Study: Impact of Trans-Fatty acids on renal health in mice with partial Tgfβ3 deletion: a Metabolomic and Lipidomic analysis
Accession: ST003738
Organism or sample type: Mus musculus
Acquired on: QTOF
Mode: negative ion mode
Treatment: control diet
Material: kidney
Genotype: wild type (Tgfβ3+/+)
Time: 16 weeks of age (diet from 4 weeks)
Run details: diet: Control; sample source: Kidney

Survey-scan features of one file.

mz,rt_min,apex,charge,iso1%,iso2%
236.968,34.67,1.5e3,-,-,-
292.997,34.67,1.1e3,-,-,-
224.029,34.69,1.5e3,-,-,-
638.702,34.71,1.2e3,-,-,-
162.951,34.72,1.5e3,-,-,-
235.926,34.76,3.2e3,-,-,-
326.830,34.77,1.4e3,-,-,-
66.995,34.77,1.4e3,-,-,-
404.050,34.77,1.3e3,-,-,-
447.977,34.79,2.1e3,-,-,-
357.984,34.81,1.3e3,-,-,-
292.989,34.91,1.5e3,-,-,-
395.983,34.92,1.1e3,-,-,-
235.926,34.96,3.1e3,-,-,-
151.922,34.96,2.2e3,-,-,-
165.939,34.96,2.0e3,-,-,-
132.906,34.96,1.5e3,-,-,-
368.007,34.99,1.3e3,-,-,-
694.956,35.01,2.2e3,-,-,-
541.712,35.01,2.0e3,-,-,-
266.968,35.01,1.2e3,-,-,-
304.910,35.01,1.1e3,-,-,-
152.995,35.02,1.2e3,-,-,-
134.914,35.04,1.6e3,-,-,-
444.015,35.04,1.6e3,-,-,-
119.010,35.06,1.2e3,-,-,-
154.991,35.07,3.7e3,-,-,-
222.970,35.07,1.2e3,-,-,-
630.961,35.11,2.4e3,-,-,-
739.635,35.11,1.7e3,-,-,-
382.989,35.12,1.4e3,-,-,-
770.650,35.12,1.1e3,-,-,-
292.984,35.14,1.8e3,-,-,-
353.202,35.14,1.1e3,-,-,-
292.869,35.14,1.1e3,-,-,-
370.004,35.16,3.7e3,-,-,-
131.896,35.16,1.6e3,-,-,-
414.006,35.16,1.5e3,-,-,-
326.833,35.16,1.4e3,-,-,-
461.002,35.16,1.2e3,-,-,-
278.903,35.19,1.6e3,-,-,-
667.703,35.19,1.4e3,-,-,-
687.645,35.19,1.1e3,-,-,-
292.980,35.21,1.7e3,-,-,-
234.913,35.21,1.5e3,-,-,-
336.990,35.21,1.3e3,-,-,-
292.996,35.22,1.2e3,-,-,-
250.841,35.22,1.1e3,-,-,-
341.987,35.22,1.1e3,-,-,-
152.896,35.24,3.2e3,-,-,-
624.720,35.24,1.1e3,-,-,-
147.877,35.26,1.1e3,-,-,-
571.716,35.27,1.4e3,-,-,-
527.816,35.27,1.1e3,-,-,-
252.904,35.29,2.2e3,-,-,-
398.835,35.29,2.0e3,-,-,-
622.707,35.29,1.7e3,-,-,-
476.776,35.29,1.6e3,-,-,-
324.835,35.29,1.3e3,-,-,-
498.786,35.34,3.8e3,-,-,-
597.723,35.34,2.8e3,-,-,-
395.782,35.34,1.1e3,-,-,-
572.717,35.36,1.3e3,-,-,-
733.672,35.37,2.0e3,-,-,-
526.719,35.37,2.0e3,-,-,-
587.740,35.37,1.3e3,-,-,-
720.642,35.37,1.0e3,-,-,-
934.505,35.39,1.6e3,-,-,-
380.792,35.39,1.1e3,-,-,-
585.739,35.41,2.7e3,-,-,-
603.715,35.41,2.4e3,-,-,-
660.708,35.41,2.1e3,-,-,-
719.682,35.41,1.4e3,-,-,-
644.715,35.41,1.3e3,-,-,-
143.937,35.41,1.2e3,-,-,-
729.675,35.41,1.2e3,-,-,-
272.866,35.41,1.1e3,-,-,-
836.606,35.42,1.7e3,-,-,-
786.581,35.42,1.2e3,-,-,-
396.788,35.42,1.2e3,-,-,-
822.581,35.42,1.1e3,-,-,-
422.790,35.42,1.1e3,-,-,-
219.872,35.44,3.0e3,-,-,-
481.724,35.44,2.0e3,-,-,-
967.508,35.46,1.3e3,-,-,-
717.686,35.47,2.8e3,1,32,55
963.508,35.47,2.3e3,-,-,-
745.649,35.47,2.2e3,-,-,-
889.578,35.47,1.6e3,-,-,-
894.581,35.47,1.2e3,-,-,-
717.644,35.47,1.2e3,-,-,-
434.733,35.47,1.1e3,-,-,-
467.838,35.47,1.1e3,-,-,-
877.598,35.49,2.8e3,-,-,-
965.509,35.49,2.0e3,-,-,-
804.598,35.49,1.9e3,-,-,-
1039.505,35.49,1.7e3,-,-,-
204.889,35.49,1.6e3,-,-,-
863.617,35.49,1.6e3,-,-,-
1039.438,35.49,1.5e3,-,-,-
731.670,35.51,2.4e3,-,-,-
350.911,35.51,2.3e3,-,-,-
879.599,35.51,2.3e3,-,-,-
865.617,35.51,1.2e3,-,-,-
1255.365,35.51,1.1e3,-,-,-
715.692,35.51,1.0e3,-,-,-
919.512,35.52,3.2e3,-,-,-
627.651,35.52,2.7e3,-,-,-
801.602,35.52,2.6e3,-,-,-
1037.504,35.52,1.9e3,-,-,-
949.528,35.52,1.9e3,-,-,-
1109.436,35.52,1.6e3,-,-,-
1181.370,35.52,1.1e3,-,-,-
1183.434,35.52,1.1e3,-,-,-
684.676,35.54,3.9e3,1,28,-
1035.439,35.54,2.7e3,-,-,-
821.577,35.54,2.7e3,-,-,-
674.652,35.54,2.3e3,-,-,-
895.576,35.54,2.1e3,-,-,-
362.728,35.54,1.9e3,-,-,-
1136.375,35.54,1.6e3,-,-,-
627.726,35.54,1.6e3,-,-,-
538.747,35.54,1.2e3,-,-,-
1033.445,35.54,1.2e3,-,-,-
897.574,35.54,1.2e3,-,-,-
1023.527,35.54,1.0e3,-,-,-
893.578,35.56,3.2e3,-,-,-
815.582,35.56,2.6e3,-,-,-
760.671,35.56,2.4e3,-,-,-
1065.443,35.56,2.1e3,-,-,-
1288.369,35.56,1.7e3,-,-,-
875.602,35.56,1.3e3,-,-,-
990.442,35.56,1.2e3,-,-,-
1213.376,35.56,1.1e3,-,-,-
278.893,35.57,2.8e3,-,-,-
847.583,35.57,2.1e3,-,-,-
1111.436,35.57,1.8e3,-,-,-
424.732,35.57,1.5e3,-,-,-
923.579,35.57,1.3e3,-,-,-
997.511,35.57,1.1e3,-,-,-
1259.366,35.57,1.1e3,-,-,-
1136.441,35.57,1.1e3,-,-,-
772.652,35.59,3.9e3,-,-,-
832.604,35.59,3.5e3,1,36,90
690.668,35.59,2.4e3,-,-,-
1212.434,35.59,2.0e3,-,-,-
818.581,35.59,1.9e3,-,-,-
830.608,35.59,1.9e3,-,-,-
1432.299,35.59,1.5e3,-,-,-
1036.443,35.59,1.3e3,-,-,-
982.528,35.59,1.2e3,-,-,-
1506.274,35.59,1.1e3,-,-,-
1000.504,35.59,1.1e3,-,-,-
468.811,35.61,3.4e3,-,-,-
1212.373,35.61,2.5e3,-,-,-
104.952,35.61,2.5e3,-,-,-
1142.439,35.61,2.3e3,-,-,-
274.802,35.61,2.1e3,-,-,-
1066.503,35.61,2.1e3,-,-,-
550.729,35.61,1.6e3,-,-,-
1138.374,35.61,1.4e3,-,-,-
1183.369,35.61,1.1e3,-,-,-
692.667,35.61,1.1e3,-,-,-
557.723,35.62,3.9e3,-,-,-
436.728,35.62,3.4e3,-,-,-
1068.442,35.62,3.1e3,1,38,-
248.876,35.62,3.1e3,-,-,-
776.580,35.62,2.9e3,-,-,-
844.584,35.62,2.7e3,-,-,-
743.577,35.62,2.4e3,-,-,-
1214.372,35.62,2.0e3,-,-,-
1286.368,35.62,1.7e3,-,-,-
350.782,35.62,1.4e3,-,-,-
341.857,35.62,1.4e3,-,-,-
1070.504,35.62,1.3e3,-,-,-
1430.296,35.62,1.1e3,-,-,-
376.731,35.62,1.1e3,-,-,-
771.588,35.62,1.1e3,-,-,-
875.528,35.62,1.0e3,-,-,-
616.741,35.64,3.2e3,-,-,-
1062.445,35.64,2.3e3,-,-,-
175.878,35.64,2.3e3,-,-,-
1210.374,35.64,2.1e3,1,42,-
1068.505,35.64,2.1e3,-,-,-
779.650,35.64,1.8e3,-,-,-
132.923,35.64,1.7e3,-,-,-
775.583,35.64,1.4e3,-,-,-
1185.435,35.64,1.2e3,-,-,-
1257.366,35.64,1.2e3,-,-,-
1436.299,35.64,1.1e3,-,-,-
148.942,35.66,3.8e3,-,-,-
780.647,35.66,3.7e3,-,-,-
922.511,35.66,3.5e3,-,-,-
614.742,35.66,3.5e3,-,-,-
631.723,35.66,2.5e3,-,-,-
703.654,35.66,2.5e3,-,-,-
1138.438,35.66,2.3e3,-,-,-
562.714,35.66,2.0e3,-,-,-
510.730,35.66,1.9e3,-,-,-
764.668,35.66,1.8e3,-,-,-
